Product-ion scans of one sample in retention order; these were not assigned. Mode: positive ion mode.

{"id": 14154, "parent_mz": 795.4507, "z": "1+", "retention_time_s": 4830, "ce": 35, "masses": [778.316, 750.021, 690.140, 666.745, 655.489, 626.515, 619.221, 610.341, 402.353, 227.845], "heights": [71, 26, 84, 20, 22, 32, 25, 100, 16, 59]}

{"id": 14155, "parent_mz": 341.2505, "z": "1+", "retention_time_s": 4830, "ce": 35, "masses": [323.283, 305.139, 295.213, 247.220, 230.960, 223.121, 217.124, 161.064, 147.051, 135.022, 121.068], "heights": [100, 3, 1, 4, 1, 1, 1, 1, 2, 2, 1]}

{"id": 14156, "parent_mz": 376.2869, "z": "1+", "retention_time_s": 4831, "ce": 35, "masses": [361.445, 359.395, 358.661, 351.955, 351.303, 340.245, 326.817, 295.868, 295.238, 282.190, 275.925, 268.771, 267.950, 249.121, 241.117, 239.115, 229.145, 223.006, 214.029, 197.056, 182.174, 180.978, 174.946, 166.985, 157.194, 143.038], "heights": [7, 25, 100, 2, 15, 8, 33, 11, 3, 4, 7, 8, 3, 10, 3, 11, 6, 4, 8, 5, 7, 4, 7, 4, 4, 4]}

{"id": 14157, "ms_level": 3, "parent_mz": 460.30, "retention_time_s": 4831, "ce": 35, "masses": [443.372, 442.317, 417.132, 381.201, 375.398, 362.271, 361.127, 348.459, 347.009, 337.451, 336.793, 334.215, 321.052, 319.259, 307.234, 306.285, 293.297, 289.351, 277.340, 263.251, 259.289, 253.029, 245.222, 217.409, 207.100, 203.145, 175.180, 168.214, 154.934, 148.946], "heights": [4, 15, 52, 2, 1, 1, 1, 2, 3, 3, 4, 2, 5, 1, 5, 44, 1, 11, 4, 100, 2, 3, 33, 2, 2, 1, 4, 1, 14, 2]}

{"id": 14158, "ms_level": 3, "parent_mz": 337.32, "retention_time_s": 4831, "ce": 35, "masses": [319.296, 301.484, 279.255, 263.290, 261.224, 245.216, 233.212, 231.190, 221.191, 219.178, 217.083, 207.214, 201.296, 191.215, 189.196, 187.018, 181.051, 179.007, 174.981, 173.088, 171.043, 162.984, 161.175, 151.142, 149.158, 147.077, 137.085, 135.059, 133.100, 131.292, 123.038, 120.980, 119.118, 109.018, 106.967, 104.858], "heights": [100, 14, 12, 79, 20, 44, 12, 16, 21, 16, 38, 9, 12, 13, 19, 28, 9, 28, 58, 33, 15, 57, 65, 20, 15, 23, 9, 63, 84, 12, 19, 37, 38, 39, 15, 20]}

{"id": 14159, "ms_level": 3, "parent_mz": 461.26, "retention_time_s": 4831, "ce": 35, "masses": [444.330, 443.272, 418.028, 348.926, 347.064, 338.392, 307.370, 306.513, 301.130, 264.315, 263.231, 260.283, 246.223, 218.233, 193.190, 192.137, 161.215, 155.103], "heights": [9, 23, 100, 7, 7, 3, 20, 9, 13, 82, 9, 8, 71, 10, 7, 8, 9, 21]}

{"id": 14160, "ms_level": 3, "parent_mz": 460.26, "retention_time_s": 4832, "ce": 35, "masses": [417.401, 306.546, 263.262, 245.063], "heights": [16, 47, 100, 49]}

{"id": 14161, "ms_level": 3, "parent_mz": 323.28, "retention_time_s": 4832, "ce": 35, "masses": [305.302, 303.067, 295.286, 287.235, 285.266, 281.303, 279.441, 277.468, 267.138, 253.140, 247.159, 245.268, 239.163, 237.269, 223.387, 211.110, 209.283, 205.370, 199.184, 197.234, 189.161, 183.064, 175.164, 173.085, 168.905, 166.820, 163.030, 157.101, 152.949, 149.001, 137.175, 134.975, 128.747, 121.029, 114.960, 106.998], "heights": [100, 15, 19, 10, 13, 23, 7, 5, 30, 8, 33, 35, 7, 7, 21, 20, 7, 12, 7, 9, 14, 26, 5, 9, 9, 6, 7, 20, 8, 8, 13, 5, 8, 8, 5, 7]}

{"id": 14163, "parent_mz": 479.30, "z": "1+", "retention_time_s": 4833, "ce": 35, "masses": [461.886, 461.238, 460.227, 418.178, 417.214, 337.322, 263.308], "heights": [1, 100, 74, 5, 4, 50, 4]}

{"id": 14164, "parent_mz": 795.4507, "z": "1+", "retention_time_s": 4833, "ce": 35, "masses": [779.183, 777.648, 765.116, 760.717, 749.932, 703.297, 666.559, 665.493, 650.262, 643.935, 637.661, 624.936, 590.572, 533.865, 526.429, 424.424, 258.228, 234.162], "heights": [21, 100, 5, 29, 9, 16, 40, 6, 19, 6, 8, 25, 6, 10, 17, 21, 5, 4]}

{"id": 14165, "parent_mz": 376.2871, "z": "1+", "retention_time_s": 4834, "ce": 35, "masses": [366.948, 359.247, 358.165, 340.679, 334.862, 333.226, 327.099, 322.836, 311.717, 311.010, 309.165, 299.818, 281.147, 277.298, 274.306, 266.819, 257.245, 255.270, 254.312, 251.067, 245.177, 241.017, 227.136, 222.126, 217.873, 168.804, 141.002, 139.085], "heights": [19, 70, 87, 18, 23, 12, 100, 25, 8, 21, 16, 27, 7, 8, 14, 20, 8, 16, 7, 60, 21, 24, 9, 18, 14, 17, 41, 6]}

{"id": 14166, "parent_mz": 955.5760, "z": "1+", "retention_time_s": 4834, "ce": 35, "masses": [920.941, 919.173, 855.473, 854.830, 714.290, 599.625, 577.208, 478.879, 478.209, 460.154, 453.545, 415.395, 414.208], "heights": [5, 13, 2, 1, 3, 2, 7, 1, 100, 6, 1, 1, 3]}

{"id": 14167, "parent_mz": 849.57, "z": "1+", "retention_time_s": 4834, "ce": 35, "masses": [845.231, 832.224, 831.523, 830.511, 814.007, 813.375, 796.124, 794.358, 789.217, 777.119, 755.554, 751.005, 749.639, 730.581, 729.425, 712.400, 691.658, 687.267, 673.554, 625.444, 589.549, 417.265, 415.504], "heights": [5, 4, 100, 12, 7, 20, 10, 5, 2, 3, 4, 3, 3, 2, 3, 11, 3, 13, 5, 2, 6, 3, 4]}

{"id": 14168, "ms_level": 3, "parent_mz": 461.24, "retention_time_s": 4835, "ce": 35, "masses": [443.208, 442.184, 427.332, 418.129, 417.182, 362.548, 360.811, 348.094, 338.511, 337.347, 335.140, 307.440, 306.364, 302.107, 290.297, 289.197, 281.179, 278.395, 277.272, 265.468, 264.278, 263.173, 260.448, 253.189, 247.112, 246.381, 245.267, 231.129, 215.048, 209.117, 201.097, 189.184, 182.403, 181.183, 154.960, 151.178], "heights": [16, 22, 3, 60, 70, 14, 4, 5, 7, 4, 4, 47, 23, 3, 9, 7, 3, 5, 14, 4, 69, 100, 9, 4, 8, 36, 13, 3, 3, 7, 6, 4, 6, 6, 41, 5]}

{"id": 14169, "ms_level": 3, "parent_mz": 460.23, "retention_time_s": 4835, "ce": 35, "masses": [443.227, 442.332, 417.176, 387.384, 368.492, 362.477, 349.321, 348.623, 337.377, 319.073, 307.394, 306.352, 304.775, 276.991, 275.413, 265.177, 263.265, 259.368, 245.290, 243.184, 217.297, 210.140, 207.077, 181.456, 179.400, 172.991, 167.965, 165.248, 163.096, 154.917], "heights": [6, 20, 64, 3, 1, 1, 5, 3, 2, 4, 3, 35, 1, 9, 2, 1, 100, 1, 31, 2, 1, 1, 3, 4, 1, 2, 1, 6, 3, 6]}

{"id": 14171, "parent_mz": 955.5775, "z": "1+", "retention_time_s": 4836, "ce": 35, "masses": [849.247, 765.339, 569.508, 478.216], "heights": [15, 38, 14, 100]}

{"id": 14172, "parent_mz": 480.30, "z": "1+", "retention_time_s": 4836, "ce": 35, "masses": [463.199, 462.371, 461.720, 460.175, 449.090, 434.427, 420.161, 419.159, 407.801, 338.288, 337.208, 321.777, 265.277, 263.245, 183.904, 153.049], "heights": [3, 100, 61, 5, 1, 1, 2, 4, 1, 21, 13, 1, 1, 2, 4, 1]}

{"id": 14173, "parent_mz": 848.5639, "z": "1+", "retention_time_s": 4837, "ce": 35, "masses": [831.860, 830.729, 813.224, 812.399, 774.987, 690.261, 589.641, 547.935, 473.432], "heights": [95, 100, 35, 32, 7, 11, 49, 7, 22]}

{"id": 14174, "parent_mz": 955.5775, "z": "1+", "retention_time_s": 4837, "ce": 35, "masses": [939.138, 914.601, 894.981, 885.801, 859.117, 853.633, 851.094, 832.480, 809.958, 766.286, 617.082, 574.250, 479.320, 478.345, 460.537, 337.408], "heights": [9, 9, 3, 5, 11, 5, 7, 8, 8, 5, 4, 2, 27, 100, 24, 5]}

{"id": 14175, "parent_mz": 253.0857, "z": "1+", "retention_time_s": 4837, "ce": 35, "masses": [239.221, 238.159, 235.268, 226.763, 225.209, 220.902, 217.187, 216.191, 211.974, 211.212, 209.219, 208.031, 206.837, 205.966, 196.940, 195.985, 183.225, 177.029, 175.072, 169.141, 167.171, 163.092, 157.986, 154.899, 150.936, 143.174, 141.044, 135.032, 128.947, 123.853, 110.898, 105.058, 103.135, 97.129, 94.978, 93.111], "heights": [5, 6, 50, 4, 18, 3, 34, 1, 5, 10, 1, 3, 2, 2, 8, 1, 14, 4, 9, 2, 3, 2, 2, 5, 100, 7, 5, 2, 15, 2, 4, 2, 4, 2, 2, 2]}

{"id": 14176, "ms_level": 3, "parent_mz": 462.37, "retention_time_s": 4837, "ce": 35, "masses": [444.312, 416.352, 413.472, 263.144, 245.150, 181.130, 156.844, 153.365], "heights": [68, 21, 100, 34, 51, 21, 20, 22]}

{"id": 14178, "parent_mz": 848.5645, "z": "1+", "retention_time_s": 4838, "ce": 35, "masses": [831.355, 830.531, 829.413, 812.573, 794.297, 789.664, 772.362, 754.539, 743.513, 734.710, 731.464, 730.502, 718.573, 717.093, 712.676, 709.905, 672.488, 666.773, 640.014, 623.059, 536.278, 523.408, 495.282, 483.062, 471.044], "heights": [6, 100, 10, 26, 8, 3, 2, 1, 1, 2, 4, 4, 2, 4, 6, 5, 5, 1, 1, 3, 1, 2, 1, 3, 1]}

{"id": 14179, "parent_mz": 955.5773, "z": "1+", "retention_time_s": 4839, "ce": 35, "masses": [937.342, 936.649, 897.873, 878.386, 875.746, 856.407, 836.516, 825.300, 724.437, 520.790, 478.783, 478.154, 460.330, 433.650, 337.412], "heights": [3, 3, 7, 8, 2, 2, 4, 3, 3, 7, 6, 100, 30, 4, 13]}

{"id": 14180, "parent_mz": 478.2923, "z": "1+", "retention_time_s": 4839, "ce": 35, "masses": [463.288, 462.280, 461.383, 460.302, 419.372, 418.478, 339.380, 338.366, 337.265, 265.201, 184.133], "heights": [1, 100, 16, 5, 2, 2, 24, 14, 12, 2, 1]}

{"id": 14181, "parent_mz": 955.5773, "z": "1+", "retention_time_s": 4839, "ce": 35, "masses": [925.280, 685.182, 479.338, 478.415, 460.313], "heights": [15, 6, 71, 100, 8]}

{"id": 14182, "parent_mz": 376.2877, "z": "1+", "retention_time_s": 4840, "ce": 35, "masses": [359.091, 358.025, 345.182, 340.921, 334.714, 332.200, 330.212, 326.796, 315.220, 308.145, 297.144, 272.113, 271.309, 263.904, 255.285, 241.179, 238.791, 218.922, 204.990, 176.088, 152.934], "heights": [93, 10, 28, 100, 33, 31, 9, 56, 23, 9, 21, 7, 7, 7, 9, 18, 7, 19, 35, 6, 9]}

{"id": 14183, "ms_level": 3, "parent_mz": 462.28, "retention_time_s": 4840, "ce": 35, "masses": [444.174, 419.282, 418.261, 403.493, 363.120, 335.244, 326.203, 308.579, 290.166, 281.116, 279.283, 265.775, 265.163, 263.335, 247.178, 246.531, 195.170, 180.709, 177.283, 165.956, 165.243, 149.192], "heights": [23, 75, 22, 50, 8, 26, 8, 6, 12, 8, 35, 15, 100, 15, 29, 5, 6, 32, 22, 13, 10, 10]}

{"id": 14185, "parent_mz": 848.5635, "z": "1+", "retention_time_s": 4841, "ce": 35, "masses": [831.432, 830.387, 812.720, 730.479, 534.523, 520.477, 479.554, 475.200, 472.142, 450.249, 420.898, 325.893], "heights": [19, 100, 6, 5, 2, 3, 6, 3, 3, 2, 4, 7]}

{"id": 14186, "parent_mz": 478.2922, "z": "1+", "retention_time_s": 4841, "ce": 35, "masses": [463.383, 462.278, 461.416, 460.420, 447.254, 444.994, 430.965, 419.078, 337.213, 265.317, 262.810], "heights": [3, 100, 8, 5, 1, 1, 1, 6, 5, 1, 2]}

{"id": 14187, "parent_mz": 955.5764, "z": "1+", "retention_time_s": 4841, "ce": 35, "masses": [925.950, 919.508, 858.713, 720.678, 686.266, 667.512, 479.278, 478.509, 462.429], "heights": [20, 10, 15, 8, 7, 17, 90, 100, 9]}

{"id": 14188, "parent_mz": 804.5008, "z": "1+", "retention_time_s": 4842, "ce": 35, "masses": [787.439, 786.477, 785.813, 768.441, 750.427, 725.505, 706.642, 701.492, 699.356, 686.212, 683.311, 670.640, 668.460, 667.852, 651.537, 646.465, 645.694, 628.520, 627.517, 614.369, 611.115, 551.271, 545.689, 505.249, 351.289, 318.308], "heights": [3, 100, 7, 82, 24, 4, 1, 1, 2, 15, 1, 3, 70, 6, 1, 13, 19, 26, 11, 1, 1, 1, 2, 7, 1, 1]}

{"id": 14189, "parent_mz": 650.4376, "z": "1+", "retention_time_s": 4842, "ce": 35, "masses": [632.487, 631.685, 620.160, 615.121, 583.155, 502.449, 459.494, 184.127], "heights": [100, 96, 93, 76, 37, 36, 71, 65]}

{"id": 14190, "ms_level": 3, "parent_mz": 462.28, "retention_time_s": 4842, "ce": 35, "masses": [459.602, 445.432, 444.421, 419.207, 402.451, 362.960, 347.393, 308.360, 306.592, 264.322, 263.209, 247.220, 246.288, 245.092, 219.434, 203.172, 202.442, 199.205, 194.105, 180.846, 162.152, 155.015, 152.231], "heights": [10, 5, 14, 100, 8, 4, 15, 56, 12, 21, 34, 5, 35, 12, 10, 7, 8, 13, 3, 3, 8, 10, 10]}

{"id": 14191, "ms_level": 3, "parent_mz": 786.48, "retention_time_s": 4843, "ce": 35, "masses": [768.599, 750.477, 724.896, 677.438, 668.681, 651.175, 645.504, 628.634, 627.585, 545.556, 519.537, 516.609, 510.302, 417.792, 412.544, 351.239, 336.208, 295.176, 277.133, 227.016], "heights": [100, 20, 4, 2, 3, 2, 57, 2, 26, 3, 3, 5, 4, 6, 3, 12, 9, 4, 11, 2]}

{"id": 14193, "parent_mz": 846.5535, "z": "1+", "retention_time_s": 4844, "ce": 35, "masses": [831.488, 830.527, 829.899, 813.254, 812.376, 794.498, 789.112, 776.376, 769.674, 730.474, 722.920, 712.241, 690.449, 672.659, 587.565, 577.033, 531.981, 471.338, 287.158], "heights": [6, 100, 12, 4, 13, 6, 2, 3, 3, 2, 3, 4, 1, 1, 1, 3, 1, 1, 1]}

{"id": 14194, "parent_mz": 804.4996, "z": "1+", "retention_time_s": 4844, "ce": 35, "masses": [786.470, 785.836, 768.459, 750.541, 743.862, 725.275, 686.302, 683.124, 678.157, 670.408, 668.443, 646.372, 645.304, 628.533, 627.363, 609.480, 586.526, 567.375, 551.963, 549.106, 546.538, 545.280, 505.374, 471.142, 373.357], "heights": [100, 6, 73, 24, 2, 3, 16, 2, 1, 6, 88, 22, 8, 34, 9, 2, 2, 2, 2, 1, 1, 3, 4, 1, 3]}

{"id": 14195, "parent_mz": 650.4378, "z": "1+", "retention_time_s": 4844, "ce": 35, "masses": [633.274, 632.238, 612.255, 597.335, 593.197, 589.681, 574.405, 537.425, 532.480, 525.568, 509.183, 495.250, 490.237, 489.237, 478.405, 473.840, 467.100, 455.694, 431.056, 429.119, 394.375, 371.270, 370.178, 336.344, 334.976, 296.363, 184.020], "heights": [8, 85, 20, 5, 37, 30, 32, 9, 42, 16, 28, 21, 11, 7, 15, 8, 7, 11, 20, 6, 34, 12, 63, 16, 14, 24, 100]}

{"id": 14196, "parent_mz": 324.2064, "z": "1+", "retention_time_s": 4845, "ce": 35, "masses": [268.112, 212.149], "heights": [100, 3]}

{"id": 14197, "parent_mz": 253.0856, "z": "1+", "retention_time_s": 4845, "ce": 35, "masses": [241.045, 239.201, 238.157, 237.173, 235.241, 225.971, 225.069, 223.971, 217.159, 211.114, 209.224, 206.221, 195.250, 194.244, 193.134, 189.131, 185.148, 183.227, 179.184, 171.184, 169.050, 164.876, 161.005, 158.955, 155.203, 151.957, 151.008, 149.957, 149.191, 145.162, 141.010, 139.031, 137.053, 129.036, 122.973, 111.014], "heights": [6, 5, 22, 2, 100, 6, 32, 9, 26, 19, 7, 2, 9, 3, 11, 3, 4, 3, 11, 3, 13, 6, 5, 5, 13, 5, 93, 4, 3, 4, 8, 4, 7, 8, 7, 4]}

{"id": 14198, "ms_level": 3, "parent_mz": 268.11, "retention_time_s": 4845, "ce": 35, "masses": [252.158, 212.047, 184.092, 166.207], "heights": [7, 100, 2, 1]}

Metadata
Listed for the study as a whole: food metagenome, blank sample
Instrument: LTQ-FT (Thermo Fisher Scientific)
Sample: organism: food metagenome; food: Tofu
Project: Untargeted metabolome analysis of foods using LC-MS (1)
